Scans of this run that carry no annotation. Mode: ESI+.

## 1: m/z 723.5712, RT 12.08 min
# LOW ABUNDANCE, <5%
721.553 / 719.598 / 721.470 / 588.509 / 720.602 / 721.032 / 720.813 / 146.124 / 441.310 / 586.476 / 686.434 / 522.609 / 546.525 / 395.244 / 706.718 / 719.482 / 240.201 / 285.291 / 597.391 / 681.450 / 337.276 / 382.110 / 718.835 / 469.274 / 687.447 / 708.575
# LESS ABUNDANT, 5-25%
685.436
# ABUNDANT, >25%
723.574

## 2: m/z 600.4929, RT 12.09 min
# LESS ABUNDANT, 5-25%
598.435 / 370.244 / 534.484 / 597.641 / 430.910 / 230.199 / 532.463 / 598.359 / 596.633 / 369.261 / 495.595 / 530.341 / 598.392 / 176.030 / 374.249 / 362.922 / 429.312 / 536.432 / 539.395 / 580.442 / 598.646 / 431.927 / 533.471 / 584.511 / 321.274 / 582.621 / 352.848
# ABUNDANT, >25%
600.493

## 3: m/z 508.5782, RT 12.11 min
# LOW ABUNDANCE, <5%
208.206 / 235.136 / 240.276 / 302.186 / 430.907 / 302.224 / 165.128 / 441.287
# LESS ABUNDANT, 5-25%
494.487 / 242.257 / 252.267 / 270.283 / 492.461 / 506.566 / 448.510 / 506.476 / 277.174 / 264.273 / 445.308 / 493.478 / 507.058 / 254.283 / 381.808 / 236.101
# ABUNDANT, >25%
508.582

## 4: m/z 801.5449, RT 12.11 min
# LESS ABUNDANT, 5-25%
523.324 / 226.949 / 497.302 / 522.596 / 495.300 / 291.187 / 664.466 / 289.168 / 799.403 / 525.386 / 612.435 / 362.952 / 736.570 / 666.464 / 186.144 / 559.504 / 584.446 / 699.848 / 798.596 / 799.037 / 252.269 / 339.298 / 463.252 / 520.304 / 580.651 / 798.652
# ABUNDANT, >25%
801.548 / 799.531

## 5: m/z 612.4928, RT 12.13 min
# LESS ABUNDANT, 5-25%
547.303 / 610.441 / 609.517 / 282.177 / 307.112 / 545.316 / 594.526 / 332.255 / 344.329 / 236.129 / 205.195 / 609.572 / 430.915 / 282.308 / 292.303 / 479.328 / 570.390 / 268.298 / 380.185 / 559.274 / 557.853 / 610.654 / 226.962 / 515.433 / 569.378 / 609.322 / 543.371
# ABUNDANT, >25%
612.495

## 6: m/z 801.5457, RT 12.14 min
# LESS ABUNDANT, 5-25%
738.526 / 523.326 / 235.130 / 588.495 / 737.517 / 798.620 / 95.050 / 195.101 / 519.298 / 497.304 / 737.575 / 496.293 / 505.352 / 640.511 / 271.137 / 430.926 / 522.594 / 735.481 / 524.325 / 520.323 / 732.449 / 305.249 / 335.212 / 357.230
# ABUNDANT, >25%
801.547 / 226.953 / 799.529 / 664.450

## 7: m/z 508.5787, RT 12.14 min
# LOW ABUNDANCE, <5%
238.244 / 302.179 / 242.240 / 505.348 / 252.274 / 506.565
# LESS ABUNDANT, 5-25%
494.495 / 270.276 / 506.521 / 440.166 / 301.174 / 228.241 / 142.942 / 490.497 / 231.158 / 288.294 / 209.221 / 215.094 / 373.231 / 236.236 / 441.135 / 505.469 / 506.154 / 506.429 / 302.985
# ABUNDANT, >25%
508.580

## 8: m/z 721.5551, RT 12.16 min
# LOW ABUNDANCE, <5%
564.308 / 586.471 / 410.325 / 442.274 / 556.501 / 717.951 / 311.201 / 441.318 / 430.908 / 670.513 / 299.153 / 368.147 / 398.029 / 408.307 / 264.290 / 270.294
# LESS ABUNDANT, 5-25%
719.809 / 719.534 / 718.800 / 685.426 / 651.435 / 658.454 / 719.490 / 719.405 / 590.495
# ABUNDANT, >25%
588.494 / 589.491 / 721.559

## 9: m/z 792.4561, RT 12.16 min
# LESS ABUNDANT, 5-25%
588.496 / 790.560 / 726.530 / 658.441 / 227.953 / 528.270 / 666.551 / 512.267 / 264.148 / 300.939 / 788.557 / 497.318 / 511.268 / 522.590 / 90.976 / 299.074 / 540.254 / 589.500 / 277.134 / 182.129 / 325.170 / 789.904 / 348.286 / 427.305 / 715.590 / 728.506
# ABUNDANT, >25%
226.950 / 158.962

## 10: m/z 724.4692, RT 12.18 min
# LOW ABUNDANCE, <5%
546.237 / 542.990 / 654.412 / 522.592 / 325.120 / 589.383 / 721.821 / 313.141 / 466.548 / 554.371 / 587.482 / 656.986
# LESS ABUNDANT, 5-25%
591.500 / 721.569 / 722.551 / 722.610 / 523.595 / 590.504 / 158.959 / 285.320 / 464.346 / 720.831 / 449.135 / 593.013 / 588.364
# ABUNDANT, >25%
588.490 / 589.497 / 685.434

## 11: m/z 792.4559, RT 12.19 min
# LESS ABUNDANT, 5-25%
588.490 / 789.574 / 789.476 / 90.976 / 501.209 / 609.543 / 205.077 / 373.267 / 267.982 / 515.294 / 789.653 / 201.106 / 368.892 / 583.489 / 214.973 / 511.276 / 270.978 / 228.969 / 320.863 / 592.664 / 790.655 / 164.917 / 779.055 / 789.059 / 313.279 / 395.285
# ABUNDANT, >25%
226.950 / 158.964

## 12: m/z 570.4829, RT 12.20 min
# LOW ABUNDANCE, <5%
430.915 / 362.923 / 567.629 / 363.926 / 532.493 / 551.523 / 530.490 / 276.306 / 288.280 / 567.579 / 339.132 / 324.292 / 540.366 / 159.968 / 431.924 / 550.602 / 220.169 / 381.355 / 520.518 / 549.789 / 554.494
# LESS ABUNDANT, 5-25%
549.504 / 262.253 / 531.497 / 226.953 / 263.261 / 550.509
# ABUNDANT, >25%
570.485

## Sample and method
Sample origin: Cyanobacteria
Acquired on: maXis
Study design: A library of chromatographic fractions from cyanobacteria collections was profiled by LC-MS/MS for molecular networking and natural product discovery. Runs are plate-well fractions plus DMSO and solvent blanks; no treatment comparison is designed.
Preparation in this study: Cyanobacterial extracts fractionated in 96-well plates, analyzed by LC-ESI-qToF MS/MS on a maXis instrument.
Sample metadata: method: LC-ESI-qToF MS/MS, maXis
Data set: Cyanobacteria
